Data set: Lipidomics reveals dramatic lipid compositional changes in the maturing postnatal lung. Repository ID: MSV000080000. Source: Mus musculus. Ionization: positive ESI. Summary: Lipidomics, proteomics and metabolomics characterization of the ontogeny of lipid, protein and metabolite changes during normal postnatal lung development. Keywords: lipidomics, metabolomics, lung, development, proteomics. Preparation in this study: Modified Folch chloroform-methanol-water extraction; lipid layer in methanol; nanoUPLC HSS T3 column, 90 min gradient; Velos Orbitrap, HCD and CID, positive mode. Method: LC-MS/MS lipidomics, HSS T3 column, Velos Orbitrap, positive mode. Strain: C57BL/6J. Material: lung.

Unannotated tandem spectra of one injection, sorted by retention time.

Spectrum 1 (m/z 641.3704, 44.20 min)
194.9247|77.3
281.0165|64.6
282.0029|62.8
297.1351|81.4
298.0772|62.0
299.0409|34.5
300.1307|9.9
355.1096|60.5
356.0439|47.2
371.0256|32.2
372.0993|48.7
374.1742|10.0
596.0541|100.0
623.4551|40.4

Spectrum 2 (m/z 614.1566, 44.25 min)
281.0183|7.9
282.0943|4.0
283.0377|8.7
297.1606|9.6
298.0974|5.3
299.0945|16.3
301.0621|4.3
355.0994|5.2
356.1809|2.2
357.0576|6.6
371.0815|5.1
372.1151|2.6
373.0979|14.1
597.0593|100.0

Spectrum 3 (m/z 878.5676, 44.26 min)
184.1062|46.6
575.6600|32.3
577.8002|16.0
578.6617|13.0
579.7642|17.1
605.7686|18.3
607.6101|14.7
693.6945|10.5
755.6630|9.6
791.5006|11.2
816.6847|10.7
818.6199|9.9
860.5834|100.0
861.6847|16.3

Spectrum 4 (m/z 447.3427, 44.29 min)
85.0603|24.3
141.0597|87.2
148.9540|6.4
287.8849|2.8
289.0953|100.0
307.1160|45.2

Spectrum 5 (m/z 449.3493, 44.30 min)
85.0785|35.4
86.0713|15.9
99.1288|30.0
100.1307|11.1
141.0728|93.9
142.0861|71.6
143.1856|28.4
289.1442|47.4
290.1195|90.9
291.1674|100.0
308.1396|38.8
309.1487|41.5
313.2126|24.8
431.4004|17.8

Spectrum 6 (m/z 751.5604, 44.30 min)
184.0105|37.2
185.0142|4.8
478.4045|7.0
479.4269|12.3
496.3667|78.1
497.3329|100.0
498.0095|4.5
498.8439|2.5
610.4938|3.2
692.4480|5.6
733.5348|8.1

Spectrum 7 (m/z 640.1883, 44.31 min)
280.9750|100.0
296.9961|84.9
298.8976|32.5
355.0217|79.0
371.0165|46.9
372.9829|15.1
515.4548|19.9
516.4324|7.9
577.2885|3.4
594.2701|9.8
595.1539|62.6
621.7833|3.5
622.5831|5.0
623.6163|3.3

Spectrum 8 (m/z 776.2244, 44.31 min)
184.0390|48.9
281.0111|7.9
355.0097|3.9
371.1235|9.0
429.1912|11.3
445.1659|8.9
503.1835|17.8
504.3499|36.8
519.2206|4.8
522.3768|100.0
635.5535|6.3
741.1196|26.8
757.7695|4.1
758.6039|12.6

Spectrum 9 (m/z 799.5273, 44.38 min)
184.0095|14.4
313.3222|3.0
314.3318|2.7
369.2905|4.6
370.2323|5.6
371.3464|4.6
600.5258|9.8
625.5372|13.8
626.5674|15.6
627.5485|100.0
645.6213|2.8
740.5752|3.9
741.5621|4.2
781.5504|28.9

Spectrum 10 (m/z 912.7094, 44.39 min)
370.3586|2.5
384.3542|2.1
578.5417|2.1
625.5548|5.2
651.5725|17.5
652.5845|100.0
653.6008|4.7
725.5691|2.5
726.5748|7.1
727.6190|51.3
814.7318|2.5
852.7188|3.3
894.6021|11.9
895.5668|2.3

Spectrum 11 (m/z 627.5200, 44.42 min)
145.1055|43.0
159.1172|38.5
185.1485|34.8
201.1557|39.5
239.2557|41.3
240.3008|37.3
313.3466|82.0
314.3372|97.7
315.3337|44.0
339.2994|46.5
340.3183|96.2
341.3354|81.3
370.2637|100.0
371.2831|35.2

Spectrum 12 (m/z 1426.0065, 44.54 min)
652.4307|4.8
675.6515|5.9
678.5818|64.6
679.5897|9.1
692.4441|9.5
735.7145|7.0
747.5734|8.7
748.4883|100.0
762.6536|8.7
763.5536|5.2
802.5021|4.9
931.7957|17.3
933.5432|8.2
934.7009|11.8

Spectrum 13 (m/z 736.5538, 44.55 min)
183.9702|92.6
185.0869|18.0
186.1011|5.5
496.4709|3.2
551.5402|6.9
595.5493|41.7
678.5312|100.0
718.6017|10.4

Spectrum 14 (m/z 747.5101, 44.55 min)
184.0576|85.9
362.2394|88.5
363.2603|48.1
364.1851|7.2
386.3212|7.0
494.4038|6.6
496.4814|12.6
564.5326|10.4
575.5171|100.0
576.7037|8.5
606.6352|10.3
625.6548|14.9
700.2167|5.6
729.5580|39.9

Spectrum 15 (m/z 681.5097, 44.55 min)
124.9992|2.4
184.0723|100.0
185.0758|38.3
186.0765|33.4
187.0801|4.6

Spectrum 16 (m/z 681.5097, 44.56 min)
184.0208|100.0
185.0011|42.6
186.0128|34.9
187.0117|6.0

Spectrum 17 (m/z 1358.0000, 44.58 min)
678.5789|74.6
679.5441|100.0
680.4987|42.1
692.5353|9.6
693.5344|14.3
694.6158|6.6
861.5566|3.2
862.5897|6.3
863.6124|3.5
1298.9164|3.1

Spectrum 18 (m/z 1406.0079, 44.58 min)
678.5248|82.9
679.4675|3.6
692.5400|9.5
727.6365|2.8
728.5209|100.0
729.5253|2.2
742.5361|13.7
861.6521|5.4
911.6421|6.6
1347.0470|5.1

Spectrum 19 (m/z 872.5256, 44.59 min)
184.0307|14.5
625.5402|14.7
678.5033|100.0
679.1267|2.6
687.6168|9.0
712.5626|2.4
854.7236|2.4

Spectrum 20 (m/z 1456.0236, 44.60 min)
678.5105|67.0
679.4054|3.0
692.5247|9.7
728.6132|3.8
778.5150|100.0
779.4679|2.2
792.5747|13.4
861.6122|3.6
961.5902|4.1
1397.0020|4.3

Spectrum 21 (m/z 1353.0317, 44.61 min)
657.6241|2.4
675.5825|61.1
678.5206|77.1
689.6132|3.2
692.6202|8.2
858.7544|2.3
861.5469|100.0
862.4420|2.0

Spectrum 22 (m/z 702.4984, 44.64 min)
183.9673|100.0
518.4113|6.6
519.4808|2.9
641.4418|5.3
642.4344|56.2
643.4135|24.8

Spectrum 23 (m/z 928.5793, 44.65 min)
281.1406|32.6
450.2069|45.9
573.7354|26.2
626.2211|47.9
651.7127|29.4
668.7196|26.2
700.4504|70.0
701.2863|39.6
734.6226|46.5
758.7656|26.9
869.4452|36.3
909.3057|30.1
910.7949|100.0
911.6304|66.6

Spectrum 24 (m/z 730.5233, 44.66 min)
124.9991|3.2
184.0721|100.0
185.0756|22.4
186.0763|10.2

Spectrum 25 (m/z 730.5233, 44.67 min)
184.0216|100.0
185.0244|28.8
185.9984|12.5
700.5897|3.0

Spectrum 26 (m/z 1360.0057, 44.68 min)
124.9991|4.2
184.0721|100.0
185.0756|24.1
186.0763|12.2

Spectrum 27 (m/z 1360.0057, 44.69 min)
678.5933|30.8
679.5464|84.0
680.5183|100.0
681.5438|66.8
682.5104|18.5
692.5212|3.8
693.5407|10.9
694.5234|13.9
695.5452|10.5
862.6039|3.7
863.5782|6.8
864.5802|6.4
1299.8623|3.4
1301.0392|6.5

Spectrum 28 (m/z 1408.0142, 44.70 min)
678.5162|51.0
679.5278|86.9
680.5432|35.7
693.5602|10.0
694.5884|7.6
728.5292|51.0
729.5292|100.0
730.5228|70.8
742.6842|5.5
743.5419|13.0
744.6064|8.9
862.6501|5.1
913.7083|4.5
1349.1356|4.1

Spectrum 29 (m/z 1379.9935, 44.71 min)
517.4473|2.5
641.4714|2.9
642.5007|2.5
678.5072|96.9
692.4761|12.4
700.6386|9.0
701.5089|14.1
702.5134|100.0
716.5089|14.4
861.6261|5.2
885.5759|7.0
1320.9720|5.7

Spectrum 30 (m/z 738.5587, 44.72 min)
184.0561|32.5
468.2746|10.0
500.4247|8.0
569.5461|21.0
597.5590|60.0
608.4136|5.4
640.5773|3.3
678.7239|6.1
679.5094|26.2
680.5546|100.0
700.4620|35.7
701.8954|6.3
720.5582|31.4
721.4351|3.9

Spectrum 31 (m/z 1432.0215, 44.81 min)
678.5450|71.9
679.5654|6.8
680.6343|2.3
692.6473|9.2
752.5824|3.7
753.6724|7.7
754.5658|100.0
768.6010|10.9
861.6107|3.5
937.6085|5.6
1373.0509|4.9

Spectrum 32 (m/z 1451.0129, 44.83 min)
678.4874|77.8
679.5149|70.7
692.5135|11.0
693.6671|6.4
700.6132|5.1
772.5424|84.6
773.5268|100.0
786.5566|14.2
787.5952|4.7
861.4640|5.3
862.8538|4.3
1111.7207|4.4
1176.9237|5.2
1198.8723|12.3

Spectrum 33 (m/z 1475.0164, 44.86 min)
678.5767|20.3
679.5585|10.1
692.6736|13.6
763.6282|2.7
774.6424|11.8
780.9967|4.9
796.7260|4.6
798.6558|100.0
801.5557|9.1
861.6788|4.7
883.7704|10.3
981.5020|4.8
1458.2015|3.2

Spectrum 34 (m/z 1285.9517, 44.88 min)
590.4944|11.0
608.4937|58.1
609.2539|2.6
622.5587|9.1
678.5081|100.0
679.2083|3.5
692.5290|6.4
781.6296|40.6
791.6494|2.4
1226.9773|3.1

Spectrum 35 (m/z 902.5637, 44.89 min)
455.3689|32.0
470.4386|46.4
605.5286|27.9
671.6241|22.2
678.5327|26.6
717.7812|56.4
719.4038|26.7
825.4865|21.9
842.5220|48.4
843.5476|45.3
844.4595|31.2
884.7545|100.0
885.8834|26.2
902.5691|30.8

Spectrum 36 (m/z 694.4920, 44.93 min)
183.9736|100.0
185.0441|4.3
198.0065|5.3
450.3569|3.3
468.2814|14.2
509.4393|2.2
510.4610|3.0
511.5029|8.8
553.4872|7.6
634.4902|11.1
635.4576|31.2
676.4591|5.6

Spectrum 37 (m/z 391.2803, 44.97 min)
113.0292|32.2
148.9503|100.0
167.0093|18.8
261.1441|18.7
279.0935|93.4
333.2433|2.1
335.2387|2.7
355.2444|2.0
373.2062|14.8
374.4226|5.5
382.3500|2.6

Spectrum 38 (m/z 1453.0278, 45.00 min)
496.4393|21.1
675.5312|20.4
678.4443|57.8
679.4297|83.3
680.5201|37.4
692.5273|27.8
693.7725|15.4
694.6453|21.3
700.5018|17.8
773.8298|62.9
774.6629|80.3
775.7011|100.0
961.7863|21.7
1076.2367|15.6

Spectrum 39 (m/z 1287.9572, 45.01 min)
590.5414|6.3
591.4545|8.6
608.4448|30.4
609.4795|55.2
610.5273|28.4
623.4927|7.6
678.5251|49.6
679.5240|100.0
680.5266|64.1
693.5445|7.9
694.5400|6.6
781.6420|17.5
782.6165|31.9
783.6044|25.0

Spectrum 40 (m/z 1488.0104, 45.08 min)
678.5173|65.1
679.5410|21.0
680.4688|6.1
692.5715|9.7
792.6603|3.6
807.8875|2.7
808.6367|17.5
809.6007|31.6
810.6573|100.0
824.0626|11.9
824.7990|6.2
861.5596|2.8
993.6454|6.6
1429.0280|4.3

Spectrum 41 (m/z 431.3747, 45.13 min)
98.9836|8.1
164.1143|2.3
165.0900|24.5
166.0932|26.2
167.0956|6.2
177.0898|2.2
192.1090|2.3
205.1204|2.3
206.1243|4.2
208.9507|2.2
220.1393|3.6
403.3457|5.2
413.3664|2.2
431.3772|100.0

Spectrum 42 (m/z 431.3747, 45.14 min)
163.0876|17.6
164.0832|16.2
165.0758|100.0
166.0748|92.5
167.0377|41.6
205.0638|19.1
206.0894|25.3
207.0920|11.9
220.0836|13.1
320.9152|16.1
402.3676|22.4
403.3542|46.4
412.4545|12.8
413.4102|58.3

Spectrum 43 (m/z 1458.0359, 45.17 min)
678.5206|59.3
679.5286|74.0
680.5027|34.3
692.5918|6.7
693.6334|9.1
694.6243|5.3
778.5572|52.8
779.5497|100.0
780.5765|78.9
792.6017|6.9
793.6041|10.9
794.6403|10.4
962.6536|7.6
1399.0817|7.6

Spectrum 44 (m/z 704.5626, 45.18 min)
124.9991|2.3
184.0720|100.0
185.0755|24.2
186.0763|15.2

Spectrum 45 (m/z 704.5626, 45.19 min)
184.0188|100.0
184.9971|36.2
186.0006|29.3
187.0724|5.2
644.5648|3.5
645.5374|4.2
686.6047|19.0

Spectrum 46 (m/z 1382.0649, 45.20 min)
678.5135|57.4
679.5608|88.0
680.5349|57.9
681.5117|18.7
692.5763|8.1
694.5605|9.6
701.5998|29.0
702.5730|75.3
703.5544|76.2
704.5847|32.4
861.6082|37.8
862.6298|90.1
863.6208|100.0
864.5635|36.1

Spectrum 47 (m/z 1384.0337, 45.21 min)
678.5153|91.0
679.4728|11.5
680.5731|9.4
692.5266|15.0
704.5843|5.9
705.6033|10.2
706.5492|100.0
720.6152|14.5
861.5743|9.5
862.6310|7.2
863.5876|6.8
864.6401|7.4
889.6088|6.6
1325.0364|6.8

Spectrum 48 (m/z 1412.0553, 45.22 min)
678.4822|89.0
679.4417|8.1
680.5198|4.8
692.5253|10.7
732.5336|4.1
733.6737|10.3
734.5693|100.0
735.5225|2.1
748.5370|18.7
861.5892|4.5
917.7411|6.5
1353.0194|4.9

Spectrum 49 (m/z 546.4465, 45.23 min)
184.0470|3.7
361.2931|3.1
389.1522|3.5
447.3076|100.0
458.8356|2.8
470.2775|2.7
483.3170|5.2
486.4657|3.5
487.4701|5.3
511.7201|3.2
512.3542|3.0
528.3120|20.4
529.4572|31.2
538.5154|3.1

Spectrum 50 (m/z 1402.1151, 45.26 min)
683.6038|3.0
684.5590|2.3
700.5216|5.4
701.5861|100.0
702.5759|77.2
703.3519|2.1
715.7014|5.1
716.5288|3.2
723.6802|3.6
724.5215|6.2
725.5973|3.0
884.5723|57.5
885.6267|63.8
1064.0619|2.7

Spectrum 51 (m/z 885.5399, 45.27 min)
157.1008|7.4
159.1186|6.9
171.1126|6.6
184.0721|100.0
185.0746|11.1
185.1311|8.1
187.1467|6.7
282.0895|7.1
285.2202|22.1
299.7291|7.0
315.2915|8.0
341.2442|25.9
341.3014|27.1
721.2092|10.0

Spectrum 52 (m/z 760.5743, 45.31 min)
184.0294|84.2
184.8992|5.1
422.2724|11.4
450.3249|28.9
478.3238|5.6
495.5078|3.5
504.3791|4.9
532.3241|8.4
575.5505|100.0
576.4697|2.0
619.5045|7.4
700.4960|28.3

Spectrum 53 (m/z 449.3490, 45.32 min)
99.0705|16.5
100.0845|8.6
141.0463|66.1
142.0587|55.7
143.1584|12.6
148.9385|4.4
289.1083|33.5
290.1074|100.0
291.0962|95.8
307.1831|3.8
308.1432|18.2
309.2144|16.6
391.2598|7.0
431.4673|7.4

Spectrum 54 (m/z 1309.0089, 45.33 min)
590.5619|9.4
608.5266|43.7
622.4862|5.9
683.6102|3.6
701.5393|100.0
702.5771|2.1
715.5980|3.7
791.5468|53.0
804.6819|25.1

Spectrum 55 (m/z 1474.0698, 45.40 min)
678.5801|39.4
692.6249|11.8
701.5518|37.5
702.5764|39.6
772.5289|49.0
773.6858|55.7
787.4744|17.6
794.7034|15.9
795.6038|23.6
796.6188|100.0
810.6342|12.4
955.6294|59.4
956.5989|89.3
957.6584|10.6

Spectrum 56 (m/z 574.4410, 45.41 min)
155.1661|2.1
173.1868|3.0
229.1533|100.0
229.8328|2.9
269.3015|2.0
283.1545|2.2
293.1963|17.3
311.2265|26.0
385.2968|17.3
539.5219|9.1
556.4995|3.2
557.4293|64.2

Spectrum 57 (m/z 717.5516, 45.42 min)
184.0189|100.0
184.9941|2.7
658.4265|16.9
699.5525|15.4

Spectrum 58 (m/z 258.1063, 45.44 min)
104.1065|100.0
184.0717|6.8
186.0663|3.7
240.1905|4.1
258.1087|82.3

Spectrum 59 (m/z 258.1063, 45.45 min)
84.1209|3.1
104.0967|100.0
145.8352|5.7
180.1325|10.4
194.9792|6.3
196.1060|4.8
198.1828|23.4
200.1500|2.7
205.1408|3.6
212.1718|7.2
226.2041|6.1
230.9656|5.8
239.0365|3.2
240.1058|33.3

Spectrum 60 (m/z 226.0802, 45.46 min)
109.0866|7.0
125.1059|10.6
141.0388|9.9
151.0922|7.4
153.1089|17.5
166.0745|23.4
168.1234|9.5
169.1530|7.8
182.1439|7.1
184.0824|28.9
191.1924|6.6
198.1558|7.0
208.1790|100.0
209.2588|14.7
